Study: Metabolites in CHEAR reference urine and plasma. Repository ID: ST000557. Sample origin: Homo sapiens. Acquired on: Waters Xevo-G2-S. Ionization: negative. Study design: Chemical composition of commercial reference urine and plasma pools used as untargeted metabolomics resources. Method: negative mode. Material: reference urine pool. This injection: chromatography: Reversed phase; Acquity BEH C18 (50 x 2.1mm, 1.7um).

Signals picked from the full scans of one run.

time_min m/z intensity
7.90 356.999 4.3e3
7.90 374.990 3.6e3
7.90 241.885 3.4e3
7.92 232.988 8.1e3
7.92 401.416 6.9e3
7.92 200.937 6.7e3
7.92 308.998 4.4e3
7.92 199.941 4.3e3
7.92 490.999 3.4e3
7.94 212.930 1.4e4
7.94 158.935 9.6e3
7.94 558.902 4.9e3
7.94 298.992 4.5e3
7.94 197.891 4.4e3
7.94 202.995 4.4e3
7.94 326.989 3.9e3
7.94 160.931 3.3e3
7.94 262.995 3.2e3
7.95 180.974 1.7e4
7.95 206.973 1.2e4
7.95 238.898 9.3e3
7.95 247.844 9.1e3
7.95 136.984 5.3e3
7.95 220.985 3.5e3
7.95 228.995 3.3e3
7.97 218.889 3.1e4
7.97 184.935 1.4e4
7.97 250.846 6.5e3
7.97 142.941 4.5e3
7.97 468.757 4.2e3
7.97 400.746 4.0e3
7.97 482.740 3.4e3
7.97 341.011 3.4e3
7.97 322.994 3.3e3
7.99 414.840 1.0e4
7.99 178.978 9.2e3
7.99 220.890 7.8e3
7.99 547.957 6.9e3
7.99 338.819 4.8e3
7.99 529.947 3.3e3
